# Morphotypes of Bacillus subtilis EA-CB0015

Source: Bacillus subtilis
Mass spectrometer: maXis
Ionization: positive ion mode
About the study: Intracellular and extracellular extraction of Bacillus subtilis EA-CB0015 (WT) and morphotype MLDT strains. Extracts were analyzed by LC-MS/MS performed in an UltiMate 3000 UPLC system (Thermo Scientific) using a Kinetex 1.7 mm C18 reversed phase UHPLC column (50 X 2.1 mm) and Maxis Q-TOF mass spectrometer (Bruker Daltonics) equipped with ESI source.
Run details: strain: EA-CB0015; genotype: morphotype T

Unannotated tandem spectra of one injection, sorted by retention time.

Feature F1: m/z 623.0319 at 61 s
vs (50-100%): 540.0067, 623.0302
s (15-50%): 393.9670, 413.9757, 455.9896, 475.9939, 477.9890, 558.0200
m (4-15%): 191.9590, 287.9465, 289.9435, 290.9315, 331.9487, 351.9586, 352.9428, 415.9748, 478.9936, 541.0067

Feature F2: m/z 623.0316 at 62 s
vs (50-100%): 540.0064, 623.0320
s (15-50%): 393.9704, 413.9771, 455.9850, 475.9935, 477.9900, 558.0172
m (4-15%): 289.9441, 290.9280, 331.9532, 333.9493, 351.9592, 373.9618, 395.9659, 415.9714, 457.9845, 541.0101

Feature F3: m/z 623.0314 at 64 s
vs (50-100%): 540.0054, 623.0322
s (15-50%): 393.9706, 455.9844, 475.9936, 477.9875, 558.0151
m (4-15%): 269.9360, 289.9411, 291.9392, 331.9531, 351.9593, 395.9650, 413.9771, 415.9709, 457.9831, 478.9897, 541.0106

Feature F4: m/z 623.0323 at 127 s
vs (50-100%): 540.0060, 623.0322
s (15-50%): 393.9697, 413.9765, 455.9863, 475.9921, 477.9884, 558.0169
m (4-15%): 289.9408, 291.9373, 331.9528, 351.9591, 353.9551, 395.9639, 415.9708, 457.9824, 478.9832, 541.0076

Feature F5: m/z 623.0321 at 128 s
vs (50-100%): 540.0068, 623.0323
s (15-50%): 393.9707, 415.9714, 455.9871, 475.9939, 477.9893, 558.0167
m (4-15%): 269.9359, 289.9431, 290.9261, 291.9395, 331.9533, 351.9596, 413.9767, 457.9817, 478.9846, 541.0089

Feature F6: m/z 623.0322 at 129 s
vs (50-100%): 540.0055, 623.0312
s (15-50%): 393.9705, 413.9761, 455.9865, 475.9931, 477.9891, 558.0159
m (4-15%): 289.9427, 290.9259, 291.9395, 331.9537, 351.9587, 353.9537, 415.9713, 457.9853, 478.9900, 541.0097

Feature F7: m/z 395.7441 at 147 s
vs (50-100%): 244.1655, 337.1894
s (15-50%): 126.0557, 129.1017, 141.1053, 169.0965, 213.1196, 226.1510, 229.1551, 245.1672, 266.1489, 309.1833, 326.2111
m (4-15%): 170.1020, 183.1458, 227.1358, 315.2010, 339.2033

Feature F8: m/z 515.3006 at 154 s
vs (50-100%): 171.1143, 199.1800, 229.1171
s (15-50%): 129.1022, 171.1507, 199.1116, 200.1399, 201.1263, 218.1507, 227.1727, 229.1553, 230.1237, 268.1298, 313.2214, 328.1784
m (4-15%): 215.1057, 317.1546, 402.2137

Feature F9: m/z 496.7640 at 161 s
vs (50-100%): 183.1480, 211.1431
s (15-50%): 110.0723, 129.1002, 175.1132, 226.1529, 252.1100, 323.1811, 351.1799, 381.1518, 438.1699, 480.2172
m (4-15%): 184.1565, 225.1147, 255.1446, 352.1799, 428.2609, 452.2130

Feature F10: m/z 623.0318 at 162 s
vs (50-100%): 540.0071, 623.0317
s (15-50%): 393.9692, 413.9768, 455.9863, 475.9928, 477.9890, 558.0168
m (4-15%): 289.9415, 290.9275, 331.9521, 351.9595, 353.9546, 373.9628, 395.9667, 415.9718, 457.9827, 541.0112

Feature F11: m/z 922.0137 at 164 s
vs (50-100%): 922.0137
m (4-15%): 301.0656
w (0-4%): 136.0746, 155.1245, 204.0916, 211.1205, 286.1011, 300.1122, 358.1220, 417.1430, 444.1890, 583.2499, 601.3463, 658.4130, 706.3649, 734.2714, 789.9775, 881.4582

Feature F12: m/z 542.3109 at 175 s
vs (50-100%): 143.1184, 229.1565, 311.1680, 460.2507
s (15-50%): 157.0981, 159.0791, 171.1111, 173.1273, 181.1276, 187.1068, 197.1299, 198.1759, 228.1358, 254.1531, 312.1662, 315.1596, 365.2150, 410.2397

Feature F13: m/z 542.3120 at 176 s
vs (50-100%): 143.1174, 171.1132, 229.1557, 240.1332, 297.1472, 311.1691, 329.1808, 410.2400
s (15-50%): 136.0775, 172.1063, 197.1325, 197.1693, 201.1201, 228.1307, 254.1493, 382.2418, 393.2213, 527.3323

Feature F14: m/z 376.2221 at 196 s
vs (50-100%): 263.1385
s (15-50%): 120.0788, 257.1037
m (4-15%): 96.0822, 130.0530, 137.1046, 159.0903, 166.0846, 181.1030, 183.1503, 188.0663, 209.1266, 217.1370, 235.1145, 244.0944, 264.1413, 266.2109, 376.2192

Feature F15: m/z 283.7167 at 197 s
vs (50-100%): 114.0922
s (15-50%): 209.1647, 227.1768
m (4-15%): 96.0812, 113.1068, 115.0955, 210.1690, 226.1891, 228.1604
w (0-4%): 103.0552, 208.1842, 229.1646

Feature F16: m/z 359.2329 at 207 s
vs (50-100%): 359.2344
m (4-15%): 96.0835, 237.1414, 246.1538, 293.6846, 350.2305
w (0-4%): 147.0958, 209.1755, 226.0964, 236.1983, 284.1364, 294.1898, 294.6877, 302.6904, 322.2609, 332.2143, 341.2041, 350.7281

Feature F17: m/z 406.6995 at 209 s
vs (50-100%): 188.0705, 213.0864, 284.1237
s (15-50%): 159.0920, 185.0921, 205.0952, 266.1137, 283.1400, 302.1508, 398.1702
m (4-15%): 130.0670, 141.1024, 169.0965, 186.0886, 303.1491, 353.1461, 381.1420, 396.2253

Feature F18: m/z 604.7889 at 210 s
vs (50-100%): 302.1485
s (15-50%): 303.1521
m (4-15%): 188.0728, 205.0963, 512.2111
w (0-4%): 238.1161, 283.1387, 369.1893, 415.2251, 440.2236, 441.2332, 495.1933, 513.2084

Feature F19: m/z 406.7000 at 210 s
vs (50-100%): 188.0705
s (15-50%): 130.0662, 159.0907, 169.0952, 185.0925, 205.0954, 213.0879, 283.1384, 284.1242, 302.1485, 398.1695
m (4-15%): 132.0827, 146.0600, 167.0840, 186.0874, 266.1104, 353.1503, 363.1256

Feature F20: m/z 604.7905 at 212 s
vs (50-100%): 302.1489
s (15-50%): 303.1506, 512.2051
m (4-15%): 129.1024, 136.0746, 164.1095, 172.0798, 186.1227, 188.0682, 205.0978, 211.1487, 229.1181, 241.0801, 261.1157, 283.1343, 284.1295, 368.2292, 397.1774

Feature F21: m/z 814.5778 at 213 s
vs (50-100%): 814.5787

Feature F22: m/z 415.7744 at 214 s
vs (50-100%): 415.7752
m (4-15%): 96.0839, 148.0590, 229.1581, 293.6808, 294.1811, 322.2437, 378.2063, 407.7727
w (0-4%): 195.1134, 209.1559, 214.1398, 226.1869, 237.1420, 316.1858, 334.1880, 341.2294, 400.1866

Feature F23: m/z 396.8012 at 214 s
vs (50-100%): 114.0922
s (15-50%): 209.1647, 226.1909, 228.1593, 322.2477
m (4-15%): 113.1081, 115.0951, 210.1662, 227.1773, 229.1609, 323.2333, 339.2735, 340.2599, 341.2460
w (0-4%): 96.0811, 208.1795, 245.1845, 354.2185

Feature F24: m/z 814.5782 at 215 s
vs (50-100%): 814.5812
w (0-4%): 511.2516, 513.2487, 644.0153, 793.5993, 794.6023

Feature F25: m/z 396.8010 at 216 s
vs (50-100%): 114.0936
s (15-50%): 115.0969, 209.1658, 226.1889, 227.1754, 228.1581, 322.2491, 339.2834
m (4-15%): 113.1114, 115.9579, 177.1391, 183.1075, 188.0695, 208.1814, 211.1490, 229.1628, 323.2397, 341.2390

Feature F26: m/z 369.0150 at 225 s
vs (50-100%): 265.1779, 352.2069
s (15-50%): 120.9778, 130.0672, 139.1225, 159.0918, 169.1364, 183.0857, 188.0688, 270.9774, 283.0457, 283.1859, 304.1737, 308.2087, 309.9879, 327.0604, 353.2055, 366.1918

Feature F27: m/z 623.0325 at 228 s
vs (50-100%): 540.0056, 623.0313
s (15-50%): 393.9713, 413.9759, 415.9706, 455.9859, 475.9937, 477.9881, 558.0159
m (4-15%): 289.9431, 329.9575, 331.9529, 351.9587, 353.9544, 395.9622, 457.9820, 478.9849, 541.0074

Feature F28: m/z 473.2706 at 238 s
vs (50-100%): 473.2717
m (4-15%): 203.0568, 384.2050
w (0-4%): 124.1035, 183.0319, 191.1856, 204.0131, 217.1078, 253.1369, 293.2156, 300.1791, 309.1775, 311.2193, 327.1852, 328.1881, 354.1912, 364.1606, 413.2376

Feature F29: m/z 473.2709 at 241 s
vs (50-100%): 473.2714
s (15-50%): 471.2590
m (4-15%): 107.0888, 143.1143, 236.0939, 249.1628, 256.1221, 260.1199, 297.1413, 311.1520, 311.2131, 329.2172, 331.2437, 340.2904, 353.2296, 359.0417, 384.2094, 436.1878

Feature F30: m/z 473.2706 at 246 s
vs (50-100%): 473.2724
s (15-50%): 384.2052, 471.2527
m (4-15%): 203.0552, 267.1389, 273.0265, 286.1671, 289.0996, 311.2058, 331.2151, 336.1791, 338.1888, 345.0905, 350.2021, 356.2079, 357.2827, 382.1898, 412.2946

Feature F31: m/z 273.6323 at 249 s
vs (50-100%): 192.0169
s (15-50%): 98.9765, 168.0216, 174.0077, 210.0253, 222.0278, 270.1338
m (4-15%): 109.0322, 110.1090, 111.0788, 131.9960, 133.0959, 177.0044, 204.0170, 240.0477, 266.1034, 266.1470, 270.1045

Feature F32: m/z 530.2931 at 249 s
vs (50-100%): 530.2914
s (15-50%): 350.2187, 368.2364, 425.2481, 468.2993, 512.2916
m (4-15%): 128.0388, 185.0424, 351.2305, 370.1935, 389.9120, 396.1779, 410.2535, 426.2570, 443.2672, 472.1925, 513.2886, 516.2379

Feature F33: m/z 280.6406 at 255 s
vs (50-100%): 192.0171, 210.0274
s (15-50%): 168.0215, 174.0066, 193.0225, 234.0276, 256.0824, 266.1072, 270.1010
m (4-15%): 98.9770, 109.1032, 150.0104, 150.0574, 175.0087, 196.0101, 242.0705, 254.1345, 274.0939

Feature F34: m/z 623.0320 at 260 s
vs (50-100%): 540.0062, 623.0327
s (15-50%): 393.9692, 413.9764, 415.9724, 455.9866, 475.9930, 477.9896, 558.0160
m (4-15%): 289.9439, 290.9281, 291.9406, 329.9599, 331.9534, 351.9587, 353.9553, 457.9809, 541.0087

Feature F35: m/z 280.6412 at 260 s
vs (50-100%): 192.0178, 210.0300
s (15-50%): 174.0082, 204.0164, 222.0281
m (4-15%): 98.9778, 113.9885, 150.0056, 168.0184, 198.0285, 205.0239, 234.0289, 240.0402, 256.1264, 264.0360, 268.1548, 270.1060, 270.1375

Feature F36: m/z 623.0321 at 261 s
vs (50-100%): 540.0052, 623.0333
s (15-50%): 393.9698, 413.9756, 455.9872, 475.9930, 477.9883, 558.0165
m (4-15%): 269.9365, 289.9456, 290.9269, 329.9587, 331.9531, 351.9599, 395.9669, 415.9719, 457.9837, 541.0092

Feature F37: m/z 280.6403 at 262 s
vs (50-100%): 192.0172
s (15-50%): 174.0060, 204.0187, 210.0274, 222.0269
m (4-15%): 98.9757, 107.0865, 113.9877, 150.0058, 168.0186, 177.0033, 234.0359, 240.0360, 242.1084, 256.0891, 266.1504, 270.0932, 270.1381

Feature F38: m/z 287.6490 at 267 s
vs (50-100%): 192.0171, 210.0304
s (15-50%): 168.0156, 174.0074, 234.0256, 284.1165
m (4-15%): 113.9925, 135.1213, 150.0061, 177.0113, 179.1472, 204.0211, 236.0432, 256.0888, 258.1378, 269.1567, 270.1016, 274.0965

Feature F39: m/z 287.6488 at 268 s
vs (50-100%): 192.0182
s (15-50%): 174.0074, 210.0284, 234.0293
m (4-15%): 109.1032, 139.0104, 151.1116, 159.0013, 168.0274, 177.0079, 179.1420, 218.0282, 222.0256, 235.1991, 240.1085, 244.1281, 272.1029, 284.1182

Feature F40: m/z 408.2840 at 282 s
vs (50-100%): 303.2418
s (15-50%): 304.2475, 321.2528
m (4-15%): 106.0526, 163.1247, 165.1363, 275.2412, 390.2681, 408.2861
w (0-4%): 164.1248, 260.1878, 262.1633, 302.2492, 304.1566, 326.2555, 328.2688, 346.2773, 391.2725

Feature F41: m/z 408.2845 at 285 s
vs (50-100%): 303.2429
s (15-50%): 304.2448
m (4-15%): 106.0525, 149.1095, 151.1230, 275.2474, 276.2545, 321.2499, 322.2566, 390.2725
w (0-4%): 152.9696, 242.1115, 289.2339, 302.2625, 305.2512, 316.2721, 346.2990, 391.2711

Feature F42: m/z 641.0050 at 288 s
vs (50-100%): 602.0187
s (15-50%): 138.0559, 603.0324, 641.0015
m (4-15%): 179.0640, 321.0377, 426.9371, 497.1816, 507.0402, 562.0168, 576.9903, 597.0107, 601.9321, 622.0303

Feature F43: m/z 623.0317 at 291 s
vs (50-100%): 540.0060, 623.0324
s (15-50%): 331.9539, 393.9702, 415.9720, 455.9872, 475.9930, 477.9891, 558.0159
m (4-15%): 269.9374, 289.9427, 329.9563, 333.9468, 351.9597, 353.9586, 413.9752, 457.9827, 541.0109

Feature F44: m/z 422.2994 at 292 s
vs (50-100%): 303.2440
s (15-50%): 304.2449, 321.2538, 360.2976, 422.3010
m (4-15%): 120.0681, 275.2437, 322.2588, 404.2876
w (0-4%): 102.0589, 163.1217, 305.2430, 361.2926

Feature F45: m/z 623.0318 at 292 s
vs (50-100%): 540.0067, 623.0323
s (15-50%): 393.9700, 413.9770, 415.9728, 455.9869, 475.9934, 477.9884, 558.0159
m (4-15%): 269.9378, 287.9490, 289.9415, 331.9528, 351.9602, 353.9541, 373.9615, 457.9846, 541.0087

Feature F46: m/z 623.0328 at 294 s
vs (50-100%): 540.0052, 623.0318
s (15-50%): 393.9699, 413.9749, 415.9719, 455.9862, 475.9930, 477.9883, 558.0173
m (4-15%): 269.9351, 289.9419, 331.9532, 351.9605, 353.9544, 373.9642, 395.9666, 457.9818, 541.0081

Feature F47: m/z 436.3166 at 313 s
vs (50-100%): 317.2580
s (15-50%): 318.2590, 335.2666, 436.3143
m (4-15%): 102.0577, 120.0662, 289.2617, 374.3132
w (0-4%): 149.1078, 150.1118, 193.1660, 330.2802, 336.2749, 392.2873, 418.3140

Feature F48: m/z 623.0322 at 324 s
vs (50-100%): 540.0054, 623.0308
s (15-50%): 393.9690, 413.9754, 455.9868, 475.9918, 477.9893, 558.0163
m (4-15%): 289.9439, 331.9528, 333.9489, 351.9595, 353.9541, 373.9644, 415.9734, 457.9822, 541.0056, 559.0187

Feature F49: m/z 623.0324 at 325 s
vs (50-100%): 540.0057, 623.0325
s (15-50%): 393.9711, 413.9766, 415.9707, 455.9897, 475.9918, 477.9891, 558.0173
m (4-15%): 245.9366, 269.9341, 289.9419, 290.9277, 331.9530, 351.9578, 353.9504, 457.9791, 541.0078

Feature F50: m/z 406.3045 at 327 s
vs (50-100%): 317.2569, 406.3044
s (15-50%): 289.2608, 318.2639
m (4-15%): 118.0021, 163.1257, 165.1317, 202.1085, 262.1895, 290.2712, 316.2721, 317.1927, 317.8704, 319.2553, 322.0592, 335.2683, 336.2711, 356.8730

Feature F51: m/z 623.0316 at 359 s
vs (50-100%): 540.0055, 623.0319
s (15-50%): 393.9688, 415.9714, 455.9849, 475.9940, 477.9899, 558.0147
m (4-15%): 287.9482, 289.9431, 331.9529, 351.9584, 373.9615, 395.9661, 413.9764, 457.9826, 541.0079, 559.0149

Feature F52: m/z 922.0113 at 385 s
vs (50-100%): 922.0087
s (15-50%): 301.1398
m (4-15%): 237.1029, 245.1495, 302.1481, 305.0988, 305.1738, 305.2352, 307.9538, 409.0348, 426.0795, 791.0021
w (0-4%): 172.9857, 336.0656, 503.1709, 701.8555, 739.3937

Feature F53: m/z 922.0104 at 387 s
vs (50-100%): 922.0184
s (15-50%): 301.1379
m (4-15%): 581.0945, 622.0283
w (0-4%): 191.0712, 403.7377, 506.8793, 560.9677

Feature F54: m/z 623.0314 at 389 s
vs (50-100%): 540.0065, 623.0311
s (15-50%): 393.9700, 413.9762, 455.9878, 475.9929, 477.9888, 558.0164
m (4-15%): 289.9430, 290.9285, 331.9524, 351.9603, 353.9538, 373.9650, 395.9642, 415.9715, 457.9850, 541.0073

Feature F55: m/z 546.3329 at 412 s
vs (50-100%): 375.1699
s (15-50%): 319.1039, 376.1787, 431.2296
m (4-15%): 133.9732, 211.1978, 252.9254, 263.0429, 301.2098, 320.1122, 376.1280, 391.1819, 416.1944, 432.2366, 487.2972, 508.1236, 509.2819

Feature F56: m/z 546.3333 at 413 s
vs (50-100%): 375.1715
s (15-50%): 319.1109, 320.1112, 376.1781, 431.2295
m (4-15%): 142.9359, 176.0682, 262.9776, 272.8467, 349.9791, 375.0973, 377.1744, 391.9532, 416.2053, 432.2477, 487.2814, 488.3008, 509.2769

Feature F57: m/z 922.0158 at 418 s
vs (50-100%): 922.0059
m (4-15%): 98.9197, 140.0457, 191.0094, 259.0475, 303.2297, 368.7454, 433.0040, 512.7573, 571.0551, 677.9252, 789.9976, 790.0564

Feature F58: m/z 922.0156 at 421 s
vs (50-100%): 922.0081
m (4-15%): 172.0485, 256.7821, 297.2087, 312.0390, 393.9058, 464.8530, 496.6007, 502.9213, 518.7161, 591.2475

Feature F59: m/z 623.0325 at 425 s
vs (50-100%): 540.0037, 623.0303
s (15-50%): 331.9544, 393.9676, 415.9721, 455.9858, 475.9908, 477.9865, 558.0165
m (4-15%): 269.9351, 274.9314, 289.9432, 290.9288, 351.9588, 353.9535, 413.9757, 457.9777, 541.0042

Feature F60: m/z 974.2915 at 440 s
vs (50-100%): 353.2655
s (15-50%): 354.2704, 644.0141
m (4-15%): 197.0878, 223.1055, 237.1113, 278.0929, 283.8448, 287.0864, 314.7776, 352.8912, 384.9669, 440.0648, 540.2601, 602.8810

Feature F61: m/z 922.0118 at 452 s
vs (50-100%): 922.0134
m (4-15%): 251.0069, 305.0954, 583.0477, 781.4457, 781.4938, 790.9762
w (0-4%): 195.0020, 209.2013, 323.1259, 344.7548, 453.7607, 717.2424

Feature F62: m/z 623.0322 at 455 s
vs (50-100%): 540.0078, 623.0325
s (15-50%): 331.9543, 393.9718, 413.9762, 415.9721, 455.9876, 475.9962, 477.9890, 558.0201
m (4-15%): 204.9750, 269.9359, 289.9445, 351.9587, 373.9633, 395.9619, 457.9842, 541.0067

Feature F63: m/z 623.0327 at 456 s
vs (50-100%): 540.0054, 623.0322
s (15-50%): 331.9539, 393.9698, 413.9767, 415.9734, 455.9883, 475.9937, 477.9905, 558.0162
m (4-15%): 289.9441, 351.9595, 353.9565, 373.9629, 395.9636, 457.9850, 541.0088, 559.0229

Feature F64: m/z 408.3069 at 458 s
vs (50-100%): 250.1769
s (15-50%): 164.1049, 178.1224, 192.1398, 206.1505, 266.1693
m (4-15%): 109.0971, 136.0755, 150.0869, 152.0674, 193.1433, 211.8741, 220.1691, 221.1816, 227.0190, 248.1620, 251.1810, 267.1774

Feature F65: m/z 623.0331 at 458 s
vs (50-100%): 540.0057, 623.0319
s (15-50%): 393.9709, 413.9746, 415.9720, 455.9873, 475.9938, 477.9892, 558.0179
m (4-15%): 204.9749, 269.9347, 287.9463, 289.9441, 311.9475, 331.9515, 351.9637, 457.9874, 541.0095

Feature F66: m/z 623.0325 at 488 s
vs (50-100%): 540.0062, 623.0340
s (15-50%): 393.9719, 413.9761, 415.9719, 455.9870, 475.9928, 477.9901, 558.0176
m (4-15%): 245.9374, 289.9424, 311.9458, 329.9599, 331.9550, 351.9602, 353.9534, 457.9838, 541.0104

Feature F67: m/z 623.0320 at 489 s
vs (50-100%): 540.0070, 623.0334
s (15-50%): 331.9529, 393.9706, 455.9874, 475.9927, 477.9900, 558.0186
m (4-15%): 269.9343, 287.9450, 289.9449, 351.9586, 353.9532, 413.9775, 415.9699, 457.9852, 478.9909, 541.0078

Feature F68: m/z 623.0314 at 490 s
vs (50-100%): 540.0066, 623.0316
s (15-50%): 393.9689, 415.9725, 455.9840, 475.9904, 477.9892, 558.0171
m (4-15%): 289.9444, 291.9386, 331.9547, 351.9556, 352.9460, 353.9549, 395.9641, 413.9772, 457.9809, 541.0047

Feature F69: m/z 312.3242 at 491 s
vs (50-100%): 312.3219
m (4-15%): 114.0922, 116.1099, 148.0757, 149.1378, 157.1048, 158.9945, 164.8994, 172.9910, 182.1932, 211.1499, 214.2230, 237.1107, 268.3019, 279.0253

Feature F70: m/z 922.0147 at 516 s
vs (50-100%): 922.0121
m (4-15%): 162.9085, 175.0228, 190.9002, 197.0803, 198.0929, 214.1065, 249.0045, 284.8079, 319.1045, 322.1655, 343.7616, 407.7356, 483.1718, 789.9998

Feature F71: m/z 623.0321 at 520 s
vs (50-100%): 540.0059, 623.0308
s (15-50%): 393.9703, 413.9768, 415.9719, 455.9854, 475.9923, 477.9885, 558.0172
m (4-15%): 125.9919, 269.9354, 289.9411, 331.9541, 333.9462, 351.9570, 373.9626, 457.9840, 541.0065

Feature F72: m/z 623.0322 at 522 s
vs (50-100%): 540.0066, 623.0328
s (15-50%): 331.9541, 393.9699, 455.9872, 475.9963, 477.9903, 558.0165
m (4-15%): 269.9384, 289.9453, 290.9269, 351.9619, 391.9691, 413.9787, 415.9724, 457.9890, 478.9865, 541.0086

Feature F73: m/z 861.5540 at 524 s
vs (50-100%): 415.1733, 471.2396, 527.2957
s (15-50%): 163.1129, 472.2397, 528.2974
m (4-15%): 149.0556, 205.1229, 219.1727, 267.1280, 416.1653, 441.2978, 563.2353, 564.2230, 581.2295, 619.2865, 676.3546, 731.4090

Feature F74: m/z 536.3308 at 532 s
vs (50-100%): 253.0412, 309.1046, 365.1649
s (15-50%): 310.1055, 366.1672
m (4-15%): 147.1203, 254.0443, 271.0522, 282.2786, 383.1845, 421.2288
w (0-4%): 294.0726, 299.3075, 311.1099, 327.1157, 422.2332, 499.2786
